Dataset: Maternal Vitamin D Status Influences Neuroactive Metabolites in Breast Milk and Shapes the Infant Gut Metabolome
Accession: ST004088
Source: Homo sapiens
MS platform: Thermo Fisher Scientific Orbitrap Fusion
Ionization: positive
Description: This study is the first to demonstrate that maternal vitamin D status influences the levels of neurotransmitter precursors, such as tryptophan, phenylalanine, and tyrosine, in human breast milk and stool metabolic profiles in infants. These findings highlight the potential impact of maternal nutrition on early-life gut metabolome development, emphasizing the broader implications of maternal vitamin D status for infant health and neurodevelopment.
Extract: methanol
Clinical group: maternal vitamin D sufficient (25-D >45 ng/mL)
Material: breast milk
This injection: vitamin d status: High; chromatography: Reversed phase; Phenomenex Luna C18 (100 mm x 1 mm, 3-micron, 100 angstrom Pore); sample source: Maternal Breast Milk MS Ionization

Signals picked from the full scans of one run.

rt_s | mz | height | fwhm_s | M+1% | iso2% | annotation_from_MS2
687 | 129.055 | 1.4e5 | 11 | - | - |
687 | 113.964 | 3.7e5 | 7 | - | - |
687 | 325.113 | 1.6e5 | 2 | 12 | - |
687 | 343.123 | 1.4e5 | 2 | 17 | - |
687 | 115.964 | 1.2e5 | 306 | - | - |
688 | 186.956 | 4.4e5 | 28 | - | - |
693 | 182.190 | 2.6e5 | 8 | 14 | - |
701 | 371.227 | 5.1e5 | 9 | 21 | 2 |
701 | 388.254 | 4.8e5 | 9 | 18 | 2 |
702 | 416.285 | 4.4e5 | 9 | 21 | 3 |
705 | 113.964 | 3.5e5 | 99 | - | - |
715 | 432.280 | 4.3e5 | 9 | 20 | - |
715 | 460.311 | 3.6e5 | 9 | - | - |
716 | 415.253 | 4.5e5 | 9 | 21 | 3 |
721 | 180.066 | 2.6e5 | 8 | 10 | - | C9H10NO3+
727 | 459.279 | 3.7e5 | 9 | 23 | 5 |
727 | 476.306 | 3.4e5 | 9 | - | - |
729 | 186.956 | 4.1e5 | 20 | - | - |
729 | 504.337 | 3.5e5 | 8 | 25 | 5 |
738 | 520.332 | 2.8e5 | 9 | 25 | 5 | C22H50NO12+
739 | 503.306 | 2.8e5 | 9 | 25 | 5 |
739 | 548.363 | 2.0e5 | 9 | 28 | 6 |
741 | 186.956 | 4.2e5 | 38 | - | - |
741 | 205.079 | 3.2e5 | 9 | 12 | 5 |
749 | 592.389 | 1.2e5 | 9 | 32 | 8 |
749 | 564.358 | 1.9e5 | 9 | 26 | - | C24H50O13 [M+NH4]+
749 | 547.332 | 1.8e5 | 9 | 28 | 6 |
772 | 222.185 | 2.8e5 | 8 | 15 | - | C14H24NO+
773 | 186.956 | 4.1e5 | 21 | - | - |
778 | 167.070 | 3.7e5 | 7 | 10 | - | C9H11O3+
778 | 179.064 | 1.7e5 | 13 | - | - |
794 | 113.964 | 3.0e5 | 24 | - | - |
803 | 186.956 | 4.2e5 | 15 | - | - |
811 | 186.956 | 4.1e5 | 5 | - | - |
814 | 186.956 | 4.0e5 | 3 | - | - |
825 | 186.956 | 4.1e5 | 9 | - | - |
828 | 113.964 | 2.8e5 | 25 | - | - |
838 | 130.123 | 1.2e5 | 10 | 7 | - |
844 | 186.956 | 4.1e5 | 6 | - | - |
852 | 113.964 | 2.7e5 | 6 | - | - |
858 | 186.956 | 4.1e5 | 11 | - | - |
860 | 309.227 | 1.7e5 | 13 | - | - | C15H33O6+
864 | 113.964 | 2.8e5 | 10 | - | - |
865 | 186.956 | 4.1e5 | 25 | - | - |
868 | 183.078 | 1.1e6 | 9 | 6 | 1 | C6H15O4P [M+H]+
868 | 155.047 | 1.5e5 | 8 | 5 | - |
880 | 154.990 | 2.5e5 | 462 | - | - |
882 | 171.149 | 4.0e5 | 10 | 11 | - |
889 | 148.087 | 1.8e5 | 7 | 10 | - | C8H10N3+
892 | 148.087 | 1.7e5 | 7 | - | - | C8H10N3+
896 | 251.164 | 1.7e5 | 8 | 16 | - | C15H23O3+
900 | 113.964 | 2.7e5 | 43 | - | - |
915 | 111.020 | 2.1e5 | 143 | - | - |
917 | 136.022 | 4.3e5 | 5 | - | - |
920 | 186.956 | 4.0e5 | 7 | - | - |
923 | 136.022 | 2.1e6 | 4 | 8 | - |
926 | 113.964 | 2.5e5 | 14 | - | - |
929 | 136.021 | 7.2e6 | 2 | - | - |
931 | 144.138 | 2.4e5 | 9 | 9 | - |
931 | 257.034 | 1.8e5 | 8 | 9 | - |
934 | 136.021 | 1.0e7 | 6 | 7 | 4 |
935 | 136.021 | 1.0e7 | 4 | 7 | 4 |
944 | 136.021 | 5.2e6 | 4 | - | - |
948 | 113.964 | 2.4e5 | 18 | - | - |
957 | 337.198 | 2.7e5 | 9 | - | - |
961 | 186.956 | 3.9e5 | 37 | - | - |
973 | 186.956 | 3.8e5 | 6 | - | - |
974 | 139.075 | 1.7e5 | 14 | 9 | - |
981 | 186.956 | 3.9e5 | 7 | - | - |
981 | 303.058 | 2.6e5 | 91 | - | - |
989 | 186.956 | 3.9e5 | 3 | - | - |
990 | 186.956 | 4.0e5 | 3 | - | - |
991 | 213.146 | 2.1e6 | 10 | 11 | 1 |
991 | 173.154 | 3.1e5 | 9 | 11 | - |
991 | 115.112 | 3.1e5 | 9 | 8 | - | C7H15O+
991 | 236.222 | 1.6e5 | 13 | 12 | - |
991 | 191.164 | 3.2e6 | 9 | 11 | 1 | C10H23O3+
991 | 290.081 | 2.0e5 | 9 | 10 | - |
997 | 186.956 | 4.4e5 | 7 | - | - |
1004 | 111.020 | 2.7e5 | 81 | - | - |
1011 | 186.956 | 4.7e5 | 3 | - | - |
1014 | 111.020 | 2.8e5 | 10 | - | - |
1014 | 186.956 | 4.7e5 | 9 | - | - |
1015 | 113.964 | 2.0e5 | 2 | - | - |
1024 | 111.020 | 2.9e5 | 4 | - | - |
1027 | 111.020 | 2.9e5 | 17 | - | - |
1027 | 186.956 | 4.6e5 | 8 | - | - |
1035 | 192.138 | 1.5e5 | 9 | 14 | - | C12H18NO+
1038 | 113.964 | 1.9e5 | 4 | - | - |
1040 | 186.956 | 4.7e5 | 8 | - | - |
1042 | 181.122 | 1.7e5 | 10 | 13 | - |
1043 | 113.964 | 1.9e5 | 5 | - | - |
1045 | 169.977 | 1.7e5 | 614 | - | - |
1046 | 111.020 | 3.0e5 | 10 | - | - |
1047 | 186.956 | 4.7e5 | 2 | - | - |
1048 | 186.956 | 4.6e5 | 5 | - | - |
1059 | 111.020 | 3.0e5 | 18 | - | - |
1059 | 156.991 | 1.5e5 | 719 | - | - |
1060 | 186.956 | 4.6e5 | 13 | - | - |
1063 | 158.154 | 3.4e5 | 10 | - | - |
1068 | 294.751 | 1.3e5 | 13 | - | - |
1070 | 186.956 | 4.6e5 | 2 | - | - |
1071 | 111.020 | 3.0e5 | 2 | - | - |
1071 | 186.956 | 4.6e5 | 6 | - | - |
1078 | 249.206 | 1.3e5 | 10 | 18 | - |
1081 | 111.020 | 3.1e5 | 10 | - | - |
1084 | 186.956 | 4.7e5 | 15 | - | - |
1091 | 139.988 | 2.5e5 | 365 | - | - |
1092 | 111.020 | 3.1e5 | 16 | - | - |
1099 | 111.020 | 2.9e5 | 4 | - | - |
1101 | 383.175 | 3.4e5 | 8 | 21 | - |
1101 | 393.297 | 1.9e5 | 21 | - | - |
1102 | 285.066 | 3.6e5 | 12 | 12 | - |
1112 | 111.020 | 3.1e5 | 11 | - | - |
1114 | 111.020 | 2.9e5 | 2 | - | - |
1122 | 186.956 | 4.5e5 | 4 | - | - |
1124 | 111.020 | 3.0e5 | 10 | - | - |
1125 | 190.134 | 1.8e5 | 12 | 13 | - |
1126 | 209.154 | 1.7e5 | 16 | - | - |
1133 | 186.956 | 4.4e5 | 10 | - | - |
1135 | 111.020 | 3.0e5 | 12 | - | - |
1137 | 311.185 | 2.2e5 | 10 | - | - | C17H27O5+
1142 | 111.020 | 3.0e5 | 8 | - | - |
1143 | 327.008 | 9.2e5 | 11 | 11 | - |
1143 | 331.002 | 2.8e5 | 12 | 10 | - |
1144 | 329.005 | 8.9e5 | 12 | - | - |
1144 | 186.956 | 4.3e5 | 4 | - | - |
1154 | 393.285 | 2.6e6 | 12 | - | - |
1154 | 398.241 | 6.7e5 | 13 | 25 | - |
1154 | 421.317 | 6.1e5 | 18 | 25 | 3 |
1155 | 237.106 | 2.3e5 | 10 | 19 | - |
1156 | 376.259 | 9.6e6 | 10 | 21 | 2 | C21H34N3O3+
1156 | 236.106 | 1.3e5 | 10 | 29 | - |
1156 | 394.289 | 5.3e5 | 13 | 11 | - |
1158 | 182.009 | 6.5e5 | 12 | 10 | 10 |
1165 | 111.020 | 2.9e5 | 10 | - | - |
1166 | 186.956 | 4.2e5 | 2 | - | - |
1168 | 111.020 | 2.9e5 | 6 | - | - |
1170 | 186.956 | 4.4e5 | 24 | - | - |
1173 | 139.988 | 2.3e5 | 21 | - | - |
1175 | 111.020 | 3.0e5 | 6 | - | - |
1182 | 415.211 | 1.2e5 | 11 | 28 | - |
1194 | 186.956 | 4.2e5 | 4 | - | - |
1195 | 158.961 | 3.6e5 | 99 | - | - |
1200 | 198.185 | 4.6e5 | 10 | 13 | 1 |
1204 | 186.956 | 4.0e5 | 12 | - | - |
1211 | 136.022 | 1.9e5 | 71 | - | - | C7H6NS+
1215 | 111.020 | 3.1e5 | 25 | - | - |
1220 | 111.020 | 3.2e5 | 12 | - | - |
1220 | 139.988 | 2.5e5 | 31 | - | - |
1232 | 111.020 | 3.1e5 | 3 | - | - |
1234 | 111.020 | 3.0e5 | 10 | - | - |
1234 | 129.055 | 1.2e5 | 14 | - | - |
1242 | 478.292 | 1.6e5 | 11 | 28 | - |
1243 | 111.020 | 3.1e5 | 2 | - | - |
1247 | 129.055 | 1.2e5 | 3 | - | - |
1249 | 111.020 | 3.1e5 | 7 | - | - |
1252 | 111.020 | 3.2e5 | 7 | - | - |
1259 | 111.020 | 3.0e5 | 5 | - | - |
1264 | 111.020 | 3.0e5 | 3 | - | - |
1265 | 129.055 | 1.2e5 | 8 | - | - |
1268 | 111.020 | 3.1e5 | 3 | - | - |
1268 | 186.956 | 3.6e5 | 10 | - | - |
1270 | 111.020 | 3.3e5 | 7 | - | - |
1272 | 129.055 | 1.2e5 | 6 | - | - |
1276 | 111.020 | 2.9e5 | 3 | - | - |
1278 | 416.373 | 1.5e5 | 129 | 25 | - |
1278 | 129.055 | 1.3e5 | 8 | - | - |
1280 | 439.237 | 3.9e5 | 10 | 25 | 4 |
1280 | 313.097 | 2.7e5 | 16 | 14 | - |
1280 | 311.126 | 1.6e5 | 10 | 16 | 40 |
1281 | 139.988 | 2.5e5 | 68 | - | - |
1281 | 136.022 | 1.8e5 | 33 | - | - | C7H6NS+
1298 | 111.020 | 3.0e5 | 2 | - | - |
1301 | 111.020 | 3.1e5 | 3 | - | - |
1308 | 136.022 | 1.7e5 | 11 | - | - |
1310 | 149.023 | 1.3e5 | 15 | 9 | - | C8H5O3+
1314 | 129.055 | 1.4e5 | 17 | - | - |
1320 | 129.055 | 1.4e5 | 4 | - | - |
1322 | 136.022 | 1.6e5 | 18 | - | - |
1323 | 129.055 | 1.4e5 | 5 | - | - |
1325 | 112.018 | 1.2e5 | 31 | - | - |
1330 | 111.020 | 3.2e5 | 6 | - | - |
1333 | 129.055 | 1.3e5 | 7 | - | - |
1334 | 139.988 | 2.4e5 | 22 | - | - |
1335 | 111.020 | 3.3e5 | 8 | - | - |
1335 | 129.055 | 1.4e5 | 4 | - | - |
1340 | 136.022 | 1.5e5 | 13 | - | - |
1341 | 129.055 | 1.5e5 | 15 | - | - |
1344 | 267.172 | 2.3e5 | 11 | 14 | - |
1346 | 111.020 | 3.2e5 | 8 | - | - |
1350 | 139.988 | 2.4e5 | 6 | - | - |
1350 | 111.020 | 3.2e5 | 3 | - | - |
1351 | 211.180 | 1.7e5 | 11 | 13 | - |
1357 | 112.018 | 1.4e5 | 16 | - | - |
1363 | 235.169 | 3.0e5 | 12 | - | - |
1363 | 129.055 | 1.4e5 | 12 | - | - |
1365 | 111.020 | 3.2e5 | 4 | - | - |
1373 | 111.020 | 3.4e5 | 16 | - | - |
1375 | 112.018 | 1.4e5 | 11 | - | - |
1384 | 295.227 | 2.5e5 | 10 | 21 | - | C18H31O3+
1392 | 111.020 | 3.3e5 | 6 | - | - |
1398 | 111.020 | 3.4e5 | 6 | - | - |
1398 | 136.022 | 1.5e5 | 17 | - | - |
1402 | 111.020 | 3.3e5 | 4 | - | - |
1404 | 295.227 | 2.2e5 | 10 | 21 | 2 |
1405 | 111.020 | 3.2e5 | 4 | - | - |
1407 | 139.988 | 2.5e5 | 61 | 6 | - |
1408 | 111.020 | 3.3e5 | 7 | - | - |
1408 | 136.022 | 1.6e5 | 6 | - | - |
1409 | 399.250 | 3.3e5 | 10 | 20 | - | C18H40O7P+
1413 | 111.020 | 3.3e5 | 4 | - | - |
1417 | 112.018 | 1.3e5 | 34 | - | - |
1418 | 136.022 | 1.4e5 | 15 | - | - |
1418 | 111.020 | 3.3e5 | 3 | - | - |
1422 | 139.988 | 2.5e5 | 17 | - | - |
1422 | 129.055 | 1.5e5 | 63 | - | - |
1424 | 313.143 | 1.5e5 | 12 | 23 | - | C19H21O4+
1427 | 111.020 | 3.3e5 | 12 | - | - |
1430 | 136.022 | 1.3e5 | 4 | - | - |
1431 | 112.018 | 1.3e5 | 9 | - | - |
1434 | 111.020 | 3.5e5 | 13 | - | - |
1434 | 136.022 | 1.4e5 | 4 | - | - | C7H6NS+
1437 | 297.242 | 1.6e5 | 11 | 19 | - | C18H33O3+
1438 | 279.232 | 1.2e5 | 11 | 18 | - |
1441 | 136.022 | 1.4e5 | 9 | - | - | C7H6NS+
1446 | 129.055 | 1.5e5 | 22 | - | - |
1447 | 111.020 | 3.3e5 | 5 | - | - |
1451 | 111.020 | 3.2e5 | 5 | - | - |
1453 | 279.159 | 3.0e5 | 13 | - | - |
1453 | 149.023 | 2.2e5 | 13 | - | - |
1457 | 339.158 | 1.9e5 | 11 | - | - |
1459 | 393.297 | 5.9e5 | 193 | 25 | 3 |
1460 | 111.020 | 3.1e5 | 5 | - | - |
1464 | 136.022 | 1.3e5 | 5 | - | - |
1465 | 111.020 | 3.5e5 | 6 | - | - |
1466 | 136.022 | 1.3e5 | 2 | - | - |
1467 | 112.018 | 1.3e5 | 8 | - | - |
1473 | 283.263 | 1.5e5 | 12 | 20 | - |
1474 | 136.022 | 1.3e5 | 10 | - | - |
1475 | 112.018 | 1.4e5 | 5 | - | - |
1477 | 136.022 | 1.4e5 | 8 | - | - |
1478 | 139.988 | 2.6e5 | 27 | - | - |
1479 | 111.020 | 3.5e5 | 12 | - | - |
1480 | 112.018 | 1.3e5 | 2 | - | - |
1484 | 129.055 | 1.5e5 | 36 | - | - |
1484 | 111.020 | 3.3e5 | 3 | - | - |
1487 | 136.022 | 1.3e5 | 10 | - | - |
1490 | 221.117 | 2.6e5 | 13 | 24 | - |
1492 | 331.213 | 1.9e5 | 9 | 34 | - |
1492 | 285.242 | 1.7e5 | 9 | 21 | - | C17H33O3+
1497 | 111.020 | 3.0e5 | 4 | - | - |
1499 | 136.022 | 1.3e5 | 5 | - | - |
1506 | 112.018 | 1.3e5 | 11 | - | - |
1507 | 111.020 | 3.4e5 | 15 | - | - |
1508 | 139.988 | 2.3e5 | 11 | - | - |
1508 | 112.018 | 1.3e5 | 2 | - | - |
1512 | 129.055 | 1.3e5 | 39 | - | - |
1517 | 221.117 | 1.6e5 | 12 | 20 | - |
1517 | 112.018 | 1.2e5 | 13 | - | - |
1518 | 136.022 | 1.3e5 | 6 | - | - |
1523 | 139.988 | 2.4e5 | 61 | - | - |
1524 | 124.087 | 1.2e5 | 3 | - | - |
1525 | 111.020 | 3.5e5 | 7 | - | - |
1525 | 124.087 | 1.3e5 | 8 | - | - |
1526 | 112.018 | 1.3e5 | 5 | - | - |
1527 | 136.022 | 1.2e5 | 6 | - | - |
1528 | 144.982 | 1.2e5 | 5 | - | - |
1530 | 111.020 | 3.5e5 | 13 | - | - |
1531 | 112.018 | 1.2e5 | 4 | - | - |
1533 | 124.087 | 1.3e5 | 4 | - | - | C6H10N3+
1537 | 112.018 | 1.4e5 | 3 | - | - |
1538 | 136.022 | 1.3e5 | 13 | - | - |
1541 | 112.018 | 1.4e5 | 4 | - | - |
1542 | 144.982 | 1.3e5 | 14 | - | - |
1543 | 111.020 | 3.3e5 | 2 | - | - |
1543 | 124.087 | 1.3e5 | 4 | - | - |
1545 | 124.087 | 1.3e5 | 3 | - | - |
1547 | 112.018 | 1.3e5 | 3 | - | - |
1547 | 136.022 | 1.2e5 | 4 | - | - |
1549 | 144.982 | 1.3e5 | 5 | - | - |
1551 | 129.055 | 1.2e5 | 16 | - | - |
1553 | 144.982 | 1.4e5 | 6 | - | - |
1553 | 112.018 | 1.3e5 | 7 | - | - |
1554 | 136.022 | 1.2e5 | 7 | - | - |
1558 | 112.018 | 1.3e5 | 2 | - | - |
1559 | 124.087 | 1.3e5 | 13 | - | - | C6H10N3+
1561 | 112.018 | 1.3e5 | 5 | - | - |
1562 | 111.020 | 3.3e5 | 3 | - | - |
1563 | 144.982 | 1.4e5 | 6 | - | - |
1566 | 111.020 | 3.6e5 | 4 | - | - |
1566 | 136.022 | 1.3e5 | 8 | - | - |
1568 | 112.018 | 1.3e5 | 3 | - | - |
1568 | 144.982 | 1.4e5 | 2 | - | - |
1570 | 136.022 | 1.2e5 | 3 | - | - |
1571 | 111.020 | 3.1e5 | 4 | - | - |
1572 | 144.982 | 1.4e5 | 4 | - | - |
1576 | 124.087 | 1.5e5 | 16 | - | - | C6H10N3+
1577 | 111.020 | 3.1e5 | 5 | - | - |
1581 | 139.988 | 2.1e5 | 2 | - | - |
1582 | 124.087 | 1.6e5 | 7 | - | - | C6H10N3+
1583 | 111.020 | 3.1e5 | 4 | - | - |
1583 | 136.022 | 1.3e5 | 4 | - | - |
1584 | 144.982 | 1.5e5 | 11 | - | - |
1586 | 139.988 | 2.3e5 | 10 | - | - |
1591 | 111.020 | 3.3e5 | 12 | - | - |
1593 | 139.988 | 2.0e5 | 21 | - | - |
1595 | 136.022 | 1.3e5 | 11 | - | - | C7H6NS+
1600 | 111.020 | 3.1e5 | 22 | - | - |
1601 | 136.022 | 1.3e5 | 7 | - | - |
1604 | 124.087 | 1.4e5 | 2 | - | - |
1605 | 124.087 | 1.6e5 | 5 | - | - | C6H10N3+
1609 | 136.022 | 1.3e5 | 6 | - | - | C7H6NS+
1613 | 144.982 | 1.7e5 | 17 | - | - |
1613 | 136.022 | 1.4e5 | 3 | - | - |
1619 | 136.022 | 1.3e5 | 4 | - | - |
1623 | 139.988 | 1.8e5 | 4 | - | - |
1623 | 136.022 | 1.3e5 | 5 | - | - |
1625 | 139.988 | 1.9e5 | 9 | - | - |
1627 | 144.982 | 1.8e5 | 15 | - | - |
1627 | 136.022 | 1.3e5 | 4 | - | - |
1629 | 136.022 | 1.3e5 | 2 | - | - |
1632 | 136.022 | 1.3e5 | 3 | - | - |
1633 | 124.087 | 1.7e5 | 15 | - | - | C6H10N3+
1634 | 139.988 | 1.8e5 | 3 | - | - |
1634 | 136.022 | 1.4e5 | 6 | - | - |
1640 | 136.022 | 1.4e5 | 2 | - | - |
1642 | 136.022 | 1.4e5 | 12 | - | - |
1648 | 235.132 | 2.0e5 | 18 | - | - |
1649 | 313.273 | 2.0e6 | 3 | 18 | 2 | C19H37O3+
1650 | 331.284 | 1.7e5 | 10 | 22 | - |
1650 | 359.244 | 1.4e5 | 12 | 44 | - |
1652 | 136.022 | 1.3e5 | 2 | - | - | C7H6NS+
1654 | 136.022 | 1.4e5 | 2 | - | - | C7H6NS+
1655 | 111.020 | 1.8e5 | 3 | - | - |
1657 | 136.022 | 1.5e5 | 5 | - | - | C7H6NS+
1657 | 139.988 | 1.3e5 | 4 | - | - |
1659 | 111.020 | 2.1e5 | 5 | - | - |
1664 | 136.022 | 1.6e5 | 6 | - | - |
1665 | 282.279 | 1.3e5 | 10 | 21 | - |
1669 | 111.020 | 2.1e5 | 15 | - | - |
1669 | 136.022 | 1.6e5 | 6 | - | - | C7H6NS+
1672 | 136.022 | 1.4e5 | 2 | - | - | C7H6NS+
1673 | 136.022 | 1.5e5 | 4 | - | - | C7H6NS+
1679 | 136.022 | 1.6e5 | 4 | - | - | C7H6NS+
1682 | 643.587 | 1.2e5 | 16 | 49 | - |
1682 | 136.022 | 1.7e5 | 2 | - | - | C7H6NS+
1684 | 136.022 | 1.6e5 | 2 | - | - |
1685 | 561.451 | 1.4e5 | 5 | - | - |
1687 | 136.022 | 1.8e5 | 3 | - | - |
1689 | 136.022 | 1.7e5 | 2 | - | - |
1690 | 124.087 | 2.0e5 | 7 | - | - |
1690 | 111.020 | 1.6e5 | 3 | - | - |
1692 | 111.020 | 1.6e5 | 2 | - | - |
1694 | 111.020 | 1.4e5 | 4 | - | - |
1696 | 136.022 | 1.9e5 | 8 | - | - |
1696 | 561.451 | 1.3e5 | 3 | - | - |
1698 | 111.020 | 1.5e5 | 10 | - | - |
1699 | 124.087 | 2.2e5 | 25 | - | - |
1706 | 136.022 | 1.9e5 | 4 | - | - |
1706 | 111.020 | 1.4e5 | 3 | - | - |
1708 | 136.022 | 2.0e5 | 4 | - | - | C7H6NS+
1713 | 111.020 | 1.4e5 | 10 | - | - |
1722 | 563.466 | 2.3e6 | 4 | 35 | 8 |
1722 | 601.485 | 1.9e6 | 11 | 38 | 9 |
1722 | 585.448 | 2.8e5 | 21 | - | - |
1722 | 631.504 | 1.6e5 | 4 | 42 | - |
1726 | 124.087 | 2.4e5 | 5 | - | - |
1730 | 124.087 | 2.3e5 | 7 | - | - |
1730 | 111.020 | 1.3e5 | 5 | - | - |
1733 | 136.022 | 3.0e5 | 24 | 8 | - | C7H6NS+
1735 | 136.022 | 3.0e5 | 7 | - | - | C7H6NS+
1738 | 124.087 | 2.3e5 | 8 | - | - |
1746 | 136.022 | 3.2e5 | 8 | - | - |
1752 | 136.022 | 3.4e5 | 4 | - | - |
1752 | 124.087 | 2.6e5 | 7 | - | - |
1752 | 144.982 | 2.5e5 | 6 | - | - |
1752 | 111.020 | 2.0e5 | 4 | - | - |
1753 | 585.448 | 3.0e5 | 5 | 42 | - |
1753 | 631.504 | 1.5e5 | 5 | - | - |
1759 | 111.020 | 1.3e5 | 4 | - | - |
1761 | 136.022 | 3.1e5 | 9 | - | - | C7H6NS+
1761 | 144.982 | 2.3e5 | 11 | - | - |
1763 | 111.020 | 1.5e5 | 1 | - | - |
1766 | 124.087 | 2.3e5 | 6 | - | - |
1766 | 144.982 | 2.1e5 | 4 | - | - |
1766 | 631.504 | 1.5e5 | 3 | - | - |
1766 | 111.020 | 1.2e5 | 3 | - | - |
1770 | 144.982 | 2.3e5 | 8 | - | - |
1773 | 124.087 | 2.0e5 | 5 | - | - |
1778 | 621.519 | 1.2e5 | 14 | 47 | - |
1781 | 602.488 | 4.2e5 | 9 | - | - |
1781 | 585.448 | 3.4e5 | 14 | 42 | - |
1782 | 144.982 | 2.0e5 | 3 | - | - |
1782 | 111.020 | 1.9e5 | 6 | - | - |
1782 | 136.022 | 2.2e5 | 3 | - | - | C7H6NS+
1786 | 139.988 | 1.4e5 | 5 | - | - |
1787 | 136.022 | 3.9e5 | 9 | - | - | C7H6NS+
1787 | 124.087 | 2.7e5 | 2 | - | - | C6H10N3+
1792 | 136.022 | 4.0e5 | 4 | - | - |
